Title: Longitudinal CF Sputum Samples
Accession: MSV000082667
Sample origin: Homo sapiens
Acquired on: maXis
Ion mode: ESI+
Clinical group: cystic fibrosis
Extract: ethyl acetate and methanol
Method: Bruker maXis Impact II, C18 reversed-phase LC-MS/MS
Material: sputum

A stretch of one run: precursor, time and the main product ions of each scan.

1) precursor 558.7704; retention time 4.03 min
558.769 100
509.736 24
509.232 35
474.224 10
473.714 20
465.205 13
396.701 11
229.157 14
215.138 10
185.127 26
159.089 12
136.073 15
132.101 10
120.079 13

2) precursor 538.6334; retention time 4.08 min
536.254 15
415.743 13
277.117 15
264.141 16
263.136 100
259.091 20
249.127 14
243.129 23
231.090 15
229.119 14
166.088 16
136.075 20
120.078 21
86.099 15

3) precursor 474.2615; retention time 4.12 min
469.800 25
385.216 30
278.152 50
277.155 21
270.192 58
253.165 38
215.134 23
201.122 26
169.132 31
147.114 35
136.074 100
130.088 25
129.102 42
86.095 43

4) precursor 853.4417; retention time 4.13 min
853.449 40
851.397 98
851.056 97
850.719 52
808.027 13
807.698 22
807.364 14
639.365 18
472.282 21
471.281 100
246.189 14
245.186 34
227.109 16
132.102 44

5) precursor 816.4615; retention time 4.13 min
816.463 100
727.417 23
614.331 29
596.315 22
586.333 19
569.308 16
517.303 21
483.231 19
428.253 31
315.163 27
300.166 22
297.162 22
272.178 16
159.089 18

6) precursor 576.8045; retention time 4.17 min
576.800 24
565.315 22
564.312 47
362.208 9
329.143 11
300.156 9
288.202 10
248.148 9
247.144 37
230.074 9
220.151 17
219.149 100
201.124 16
120.081 80

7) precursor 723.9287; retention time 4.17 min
723.922 28
721.396 16
644.361 16
610.331 16
510.321 26
509.813 35
429.236 26
425.770 17
401.239 16
326.190 16
316.150 100
302.155 14
300.174 13
229.154 58

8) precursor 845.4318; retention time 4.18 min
845.432 100
843.864 32
843.618 36
843.450 22
843.378 24
843.141 19
842.741 11
788.386 10
786.893 14
758.244 10
730.362 14
652.745 11
562.329 11
415.254 31

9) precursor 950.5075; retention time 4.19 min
877.466 32
876.458 35
732.392 16
731.388 19
730.392 42
729.391 100
614.325 32
535.283 15
472.256 21
472.216 20
459.247 19
458.237 17
415.228 17
116.070 31

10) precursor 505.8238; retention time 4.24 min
495.326 24
386.239 24
369.215 19
302.170 18
283.178 16
260.201 23
226.153 22
215.138 29
213.160 25
199.182 16
187.144 100
185.091 24
129.103 53
120.078 17

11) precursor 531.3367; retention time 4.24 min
499.315 14
477.318 18
326.241 15
286.140 14
240.137 23
227.165 13
216.137 14
215.138 58
199.182 23
187.144 100
185.091 24
171.114 15
129.101 14
86.098 16

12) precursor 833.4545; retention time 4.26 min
833.457 13
831.934 64
831.435 100
800.442 10
665.868 29
665.363 36
642.359 12
635.863 13
614.863 11
614.354 17
584.816 25
339.163 9
216.143 9
215.137 29

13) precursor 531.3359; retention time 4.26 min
497.328 19
369.214 15
357.179 14
286.146 17
285.200 16
268.129 18
215.137 30
201.118 15
187.143 100
185.131 14
171.113 15
142.124 18
86.097 18
84.081 14

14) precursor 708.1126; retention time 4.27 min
697.599 37
636.731 52
630.404 38
627.281 37
578.644 41
577.233 100
549.233 37
529.220 43
430.154 43
385.213 37
229.150 38
215.147 49
187.141 59
129.106 35

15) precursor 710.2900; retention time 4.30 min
710.294 100
646.488 13
599.240 12
598.209 12
597.214 42
579.194 13
462.269 18
263.142 16
245.081 13
229.115 11
207.114 13
159.092 13
137.080 18
136.071 33

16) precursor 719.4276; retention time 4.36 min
719.421 66
717.739 27
717.412 36
600.342 31
571.331 100
472.261 79
471.300 72
444.265 30
360.217 23
359.175 91
358.219 61
246.106 21
217.133 20
120.085 21

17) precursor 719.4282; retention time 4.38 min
719.430 48
717.749 19
572.336 29
571.324 52
554.302 23
543.338 24
473.255 23
472.257 100
360.174 24
359.174 90
358.216 17
246.090 57
229.155 22
227.179 29

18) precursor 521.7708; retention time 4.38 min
519.266 11
517.569 11
513.268 13
512.764 13
404.490 10
396.187 12
270.192 17
263.143 15
249.130 10
234.173 12
147.099 11
121.084 12
120.081 100
87.065 10

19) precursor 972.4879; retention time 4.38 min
856.415 28
855.407 47
757.341 27
756.337 66
673.358 13
644.258 40
643.256 100
573.218 11
572.230 28
547.288 25
501.188 25
404.201 12
366.136 12
355.235 13

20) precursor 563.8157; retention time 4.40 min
449.237 30
425.229 32
407.228 32
397.243 57
379.229 62
351.692 41
312.158 100
302.170 35
294.142 67
284.161 28
197.127 46
173.125 84
118.088 34
86.098 73

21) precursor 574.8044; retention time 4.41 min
574.805 100
573.243 5
525.769 6
440.330 6
397.253 7
384.715 7
362.196 6
341.262 6
337.099 6
324.147 7
312.150 11
302.170 7
118.086 10
86.096 10

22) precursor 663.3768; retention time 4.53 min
659.366 8
645.337 10
591.351 21
587.322 7
429.293 6
428.285 27
325.184 6
288.153 13
201.124 31
174.131 6
173.128 100
147.110 7
136.077 6
120.082 8

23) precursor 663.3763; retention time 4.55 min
659.372 24
645.340 12
592.350 11
591.353 29
457.754 12
442.268 11
429.291 14
428.286 31
282.186 17
203.132 11
201.122 52
174.130 11
173.128 100
169.096 13

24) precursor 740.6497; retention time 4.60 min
738.980 63
736.161 50
734.951 59
734.854 71
734.751 58
693.140 100
659.420 61
579.263 84
565.320 84
564.311 87
305.124 67
246.095 74
229.060 56
189.085 50

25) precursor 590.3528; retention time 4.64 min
443.264 19
442.262 37
441.270 12
440.277 11
343.205 17
342.202 100
341.218 38
325.184 27
229.119 43
228.135 23
212.101 17
201.121 57
200.138 17
167.078 11

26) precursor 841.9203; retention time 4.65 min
841.915 100
839.435 11
797.900 14
796.880 21
788.380 11
730.068 11
703.878 11
695.497 10
567.793 10
562.253 14
448.220 24
349.151 14
347.151 10
263.152 12

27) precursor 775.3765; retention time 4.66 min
775.379 31
773.388 14
611.300 51
610.296 100
593.311 14
582.299 15
545.210 19
498.220 26
497.215 79
407.226 14
369.154 15
215.140 22
184.076 22
166.086 15

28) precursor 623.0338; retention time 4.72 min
623.031 100
558.020 30
556.640 12
541.005 23
540.003 70
477.993 15
475.993 20
455.983 12
398.186 13
359.195 13
309.969 11
291.932 14
232.987 16
129.101 21

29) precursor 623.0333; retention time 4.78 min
623.032 100
603.009 8
558.013 19
541.005 13
540.003 70
477.992 27
428.845 15
415.972 8
413.977 15
393.972 8
351.954 12
269.941 8
189.101 8
102.042 8

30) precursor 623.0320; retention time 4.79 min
623.023 94
558.012 42
541.010 33
540.007 100
477.976 39
475.992 28
415.983 32
412.167 18
324.958 17
270.004 18
249.115 18
207.108 17
129.101 31
125.992 33

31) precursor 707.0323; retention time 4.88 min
703.379 10
644.006 11
621.310 10
373.185 13
345.158 14
331.142 16
302.156 11
274.149 9
246.091 23
243.132 22
230.162 23
229.155 100
227.177 9
184.072 28

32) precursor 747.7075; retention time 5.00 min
747.702 100
741.688 28
741.375 19
703.372 21
665.682 14
605.544 30
446.277 21
349.153 14
333.124 16
246.090 61
229.064 14
202.078 13
184.071 19
104.051 28

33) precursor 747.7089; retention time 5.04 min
747.703 100
741.712 27
716.904 17
703.365 16
660.351 18
562.240 17
462.176 24
452.190 25
435.173 30
333.123 41
246.091 86
202.079 19
201.070 26
104.054 24

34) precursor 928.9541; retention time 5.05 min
928.951 100
920.976 8
915.695 9
850.101 10
797.838 10
781.879 8
780.936 10
766.565 12
735.825 9
631.716 8
564.345 10
504.217 8
485.204 9
171.002 8

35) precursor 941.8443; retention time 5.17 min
938.537 100
936.712 77
908.269 90
820.733 97
804.260 74
775.869 84
696.935 83
606.563 99
402.208 79
393.295 91
305.179 75
279.131 82
214.089 80
211.095 78

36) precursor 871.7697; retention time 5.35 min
871.767 100
846.462 10
804.395 12
779.391 9
740.429 8
718.109 9
703.386 9
694.975 8
689.413 11
666.846 10
346.205 12
345.193 21
260.112 20
157.079 10

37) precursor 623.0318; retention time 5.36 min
623.029 100
540.001 84
477.986 34
475.987 24
470.862 18
456.987 19
415.972 37
413.973 19
392.201 17
216.092 19
190.088 19
186.175 17
143.079 28
129.069 16

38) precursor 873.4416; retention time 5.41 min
873.446 6
871.767 100
871.434 64
870.483 6
831.935 6
804.078 8
774.408 8
618.265 7
504.227 9
373.190 26
345.195 17
260.106 14
203.081 10
175.089 12

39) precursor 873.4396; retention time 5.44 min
873.445 6
871.769 100
871.434 50
866.083 7
865.764 9
831.425 5
703.373 5
504.230 10
374.202 5
373.188 18
347.197 5
345.197 13
260.107 15
203.084 8

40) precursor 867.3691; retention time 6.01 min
714.518 5
668.329 7
606.554 7
605.549 17
604.537 9
603.525 6
454.171 29
453.282 5
453.165 100
437.194 8
391.731 6
254.131 6
233.129 5
208.001 11

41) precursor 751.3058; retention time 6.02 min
645.931 8
544.819 8
439.206 8
438.186 17
437.192 100
366.152 8
361.272 20
352.185 8
339.290 9
267.117 16
228.203 8
219.115 11
184.072 10
119.085 9

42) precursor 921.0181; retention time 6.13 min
912.987 26
912.513 53
901.533 31
857.942 26
847.959 38
847.450 41
846.960 49
782.441 19
770.220 22
760.403 20
616.358 25
374.222 29
261.147 47
243.135 100

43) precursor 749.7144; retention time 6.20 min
749.719 41
747.607 28
746.613 27
607.553 22
606.554 21
605.553 44
392.292 16
361.274 33
348.186 20
277.153 73
250.164 24
249.159 100
184.073 83
136.075 26

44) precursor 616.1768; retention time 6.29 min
616.174 100
611.967 5
559.196 5
558.157 15
557.167 34
543.146 8
492.988 6
377.286 6
337.110 12
305.222 6
231.212 5
209.052 6
183.061 6
86.096 6

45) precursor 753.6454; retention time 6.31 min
613.557 14
611.531 15
440.282 15
438.197 24
437.192 100
392.287 19
364.287 12
362.282 16
361.272 76
337.108 12
299.263 14
283.131 29
215.140 21
136.076 20

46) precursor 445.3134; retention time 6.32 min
445.312 100
381.149 6
304.924 7
245.942 6
241.971 7
234.158 8
198.969 8
192.965 9
154.939 7
130.060 8
119.086 6
117.069 7
115.036 6
105.034 16

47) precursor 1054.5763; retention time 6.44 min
1054.581 15
1052.862 11
1046.567 15
955.916 8
948.841 9
820.987 10
792.909 8
654.430 8
504.270 8
471.257 15
359.171 39
358.173 100
341.158 8
147.071 8

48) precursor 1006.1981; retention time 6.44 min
1004.507 12
965.499 15
965.160 22
910.490 25
867.806 12
701.295 23
513.234 43
415.177 23
414.172 81
343.196 11
295.108 29
284.132 16
283.126 100
136.073 37

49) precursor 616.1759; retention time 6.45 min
616.176 100
614.177 7
559.170 5
558.163 17
557.287 2
557.240 2
557.161 36
555.177 2
543.139 2
285.088 2
203.061 2
184.073 3
129.144 2
129.101 3

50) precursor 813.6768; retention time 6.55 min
631.562 23
630.547 10
629.550 11
628.534 9
627.534 14
605.543 10
341.303 9
274.092 8
209.003 8
207.997 66
205.089 5
185.080 9
184.073 100
120.966 5

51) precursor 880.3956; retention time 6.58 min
880.396 100
838.819 8
831.904 9
829.766 10
828.941 8
821.375 8
820.375 18
795.920 9
604.550 11
603.529 14
601.525 11
597.075 9
319.241 8
184.069 8

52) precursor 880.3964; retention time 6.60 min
880.387 100
878.504 9
871.394 10
849.440 9
606.554 10
605.547 21
604.528 8
603.548 27
390.930 9
283.292 11
230.111 11
226.952 13
184.077 28
131.067 10

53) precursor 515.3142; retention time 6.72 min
515.314 14
485.778 6
479.742 3
478.327 13
460.248 9
459.246 100
327.301 3
325.966 3
313.275 8
255.120 3
140.062 3
104.107 31
86.111 3
86.095 5

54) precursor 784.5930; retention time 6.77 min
645.611 4
644.595 4
605.540 4
604.538 3
603.532 16
408.024 3
391.323 3
340.294 4
339.282 12
337.270 5
227.172 3
185.074 6
184.073 100
125.000 4

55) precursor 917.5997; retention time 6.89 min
616.363 8
544.342 11
483.361 38
483.289 8
482.356 100
482.255 25
481.309 9
480.309 46
462.299 22
438.289 13
421.210 9
408.978 8
339.294 30
247.117 8

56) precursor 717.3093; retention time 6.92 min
717.310 47
670.338 5
658.295 10
657.283 30
634.318 5
577.517 23
537.244 6
477.214 6
366.139 5
365.139 14
349.095 6
276.180 7
275.178 10
184.072 100

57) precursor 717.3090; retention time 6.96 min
717.312 14
686.873 5
658.292 7
578.521 9
577.513 10
483.251 7
451.239 6
417.227 4
335.201 6
319.255 4
184.164 5
184.074 100
159.095 5
124.995 4

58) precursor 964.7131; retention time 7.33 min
832.526 5
758.125 6
485.343 6
483.325 33
482.439 8
482.323 100
465.310 9
464.315 16
421.273 5
349.257 6
341.305 33
233.171 9
216.169 5
175.131 27

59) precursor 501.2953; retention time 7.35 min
496.253 2
495.239 6
477.232 5
462.263 7
461.264 100
443.248 13
381.296 3
361.274 4
348.162 2
341.305 11
195.003 3
164.009 3
120.966 3
87.079 2

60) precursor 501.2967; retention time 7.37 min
477.236 6
462.256 8
461.263 100
444.252 3
443.254 13
381.309 3
364.962 3
361.272 4
359.254 2
341.302 10
195.006 6
163.111 2
120.965 3
113.093 2

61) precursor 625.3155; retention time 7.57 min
625.315 26
623.036 17
622.028 100
563.315 11
558.018 15
540.007 24
501.174 12
466.314 10
311.157 10
267.274 10
251.127 21
191.103 34
184.076 22
155.071 14

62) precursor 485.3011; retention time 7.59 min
483.302 5
445.270 100
431.181 6
427.255 16
394.196 7
365.327 6
341.307 10
238.124 5
221.208 7
195.100 5
195.009 5
176.992 12
146.002 8
89.059 4

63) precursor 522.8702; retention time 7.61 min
521.267 18
505.329 8
421.272 11
407.333 7
389.248 33
354.292 10
341.306 100
331.207 9
265.248 8
255.195 8
251.182 7
184.072 78
175.136 8
120.964 9

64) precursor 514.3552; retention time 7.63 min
512.397 6
511.395 8
477.298 7
421.262 4
389.258 6
353.151 3
342.375 4
342.304 32
341.352 5
341.302 100
184.076 4
175.137 3
155.010 11
123.117 4

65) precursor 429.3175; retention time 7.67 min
429.316 100
405.201 6
338.226 11
332.212 7
321.227 7
319.192 7
301.964 7
198.972 8
197.089 10
177.006 11
162.947 6
140.060 9
138.962 8
123.049 9

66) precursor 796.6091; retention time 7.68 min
796.619 32
794.600 84
793.583 8
792.581 7
735.525 10
656.569 14
655.568 9
653.535 8
608.548 15
607.551 35
606.547 11
185.079 9
184.071 100
183.103 7

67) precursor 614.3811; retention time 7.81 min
556.276 13
521.507 14
520.506 16
415.248 27
264.267 100
204.084 27
186.084 22
184.075 15
177.119 19
169.068 11
168.060 16
138.055 35
133.085 11
126.058 13

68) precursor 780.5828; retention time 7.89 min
723.497 10
641.582 8
640.576 7
637.547 6
624.342 6
606.552 6
418.315 8
389.302 11
388.291 7
387.284 32
361.273 21
340.291 7
307.302 9
184.073 100

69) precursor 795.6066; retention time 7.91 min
795.602 3
735.526 4
655.565 4
653.540 2
607.556 21
606.550 31
605.544 7
603.518 2
589.558 2
185.078 9
184.073 100
149.097 2
146.984 2
111.112 3

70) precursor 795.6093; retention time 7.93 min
795.606 3
737.540 4
736.536 3
655.572 3
653.544 2
608.573 4
607.560 13
606.549 15
605.554 4
185.077 5
184.072 100
146.984 2

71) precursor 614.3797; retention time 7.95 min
521.521 15
520.507 49
502.496 27
366.140 23
282.275 15
265.271 23
264.267 100
204.087 53
186.078 25
168.066 57
144.063 9
139.058 10
138.054 79
126.056 12

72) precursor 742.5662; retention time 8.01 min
742.566 3
605.546 17
604.536 9
603.532 27
185.073 2
184.072 100
109.103 3

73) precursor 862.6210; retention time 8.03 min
606.554 16
605.542 56
604.539 34
603.532 88
602.510 11
601.515 27
520.523 35
509.277 16
508.274 39
507.270 100
252.297 13
188.075 11
184.075 37
175.097 11

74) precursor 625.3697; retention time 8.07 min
623.044 16
622.025 94
616.362 30
539.995 10
520.516 10
502.494 13
388.117 11
292.101 13
286.080 11
282.285 18
265.273 28
264.268 100
240.232 10
204.086 17

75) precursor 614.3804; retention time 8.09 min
521.509 29
520.506 59
502.495 19
490.494 9
366.139 25
282.277 14
265.269 21
264.268 100
204.086 68
186.074 27
168.064 52
139.056 9
138.054 86
126.056 14

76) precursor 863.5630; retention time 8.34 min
844.592 10
605.553 22
604.538 33
603.533 100
601.518 17
600.514 11
521.514 19
520.502 18
502.488 10
366.144 16
265.267 11
264.276 20
204.086 36
184.072 34

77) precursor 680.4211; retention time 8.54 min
680.422 100
678.404 5
677.409 5
665.475 4
664.448 7
663.451 13
608.392 8
607.389 15
552.332 4
551.323 22
496.259 4
495.269 16
439.210 4
184.072 24

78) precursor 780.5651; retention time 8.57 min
723.487 7
721.473 6
599.502 5
597.478 5
418.307 4
392.288 5
389.296 4
388.284 3
387.286 11
361.272 10
307.303 3
185.074 3
184.072 100
146.982 11

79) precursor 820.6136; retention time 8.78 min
820.623 11
818.604 10
817.589 7
816.593 11
761.550 4
759.520 8
758.513 5
757.511 4
635.530 4
633.516 7
186.077 7
185.077 8
184.073 100
124.999 4

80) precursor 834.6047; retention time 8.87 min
834.595 6
776.586 13
768.590 5
695.639 5
653.547 6
651.526 8
649.522 5
361.285 9
337.285 6
208.004 5
185.071 15
184.074 100
146.981 7
86.096 12

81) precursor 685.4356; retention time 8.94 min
685.437 100
683.447 6
609.409 5
607.420 9
552.325 4
497.280 4
496.271 5
495.312 4
495.262 4
345.136 4
276.097 4
244.127 4
184.073 18
175.089 5

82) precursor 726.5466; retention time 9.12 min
726.551 9
667.483 17
666.483 44
543.490 15
542.490 37
364.261 32
362.274 22
361.273 100
339.287 17
337.275 19
279.266 11
203.181 15
184.074 27
146.983 10

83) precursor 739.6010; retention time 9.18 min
684.500 5
683.498 11
603.533 3
601.510 3
559.496 3
537.519 4
381.296 9
363.296 2
186.079 3
185.078 5
184.073 100
146.983 6

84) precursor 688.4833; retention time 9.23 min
547.464 8
505.322 9
447.330 9
447.292 9
339.170 7
327.159 7
291.216 7
273.702 9
273.178 6
267.124 9
233.172 9
184.074 100
176.135 12
117.087 10

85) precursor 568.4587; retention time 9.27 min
568.457 16
370.351 10
369.365 20
368.352 100
328.326 12
327.323 6
311.298 29
310.311 19
309.324 7
283.279 15
282.278 24
281.307 9
233.202 7
123.114 7

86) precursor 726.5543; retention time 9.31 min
726.555 16
667.484 33
666.480 82
543.493 41
542.489 100
364.259 19
362.276 21
361.272 63
339.289 8
337.271 10
279.266 10
266.285 7
184.073 23
146.981 21

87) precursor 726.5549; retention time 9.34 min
726.557 10
667.485 47
666.481 96
543.493 37
542.489 100
364.260 22
362.277 21
361.274 83
339.291 13
337.272 10
279.266 8
203.178 13
184.073 20
146.982 22

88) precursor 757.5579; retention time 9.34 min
757.551 6
754.561 2
697.474 2
614.560 3
613.549 4
392.292 3
363.279 2
362.276 4
361.269 4
339.288 3
185.076 4
184.073 100

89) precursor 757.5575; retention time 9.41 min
757.558 10
754.561 5
725.553 3
615.569 4
613.549 5
363.282 3
362.275 7
361.274 2
339.291 7
337.269 2
185.076 4
184.073 100

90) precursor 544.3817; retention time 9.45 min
394.406 13
376.395 23
370.260 17
264.126 15
245.100 18
185.081 100
184.076 14
183.065 36
167.072 53
165.052 19
163.072 16
139.078 32
137.059 12
121.066 16

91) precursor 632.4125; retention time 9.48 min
632.414 56
572.386 15
461.276 7
460.271 17
458.278 8
362.183 7
309.159 8
308.146 18
293.171 15
290.142 14
227.096 8
211.096 100
193.090 14
109.101 8
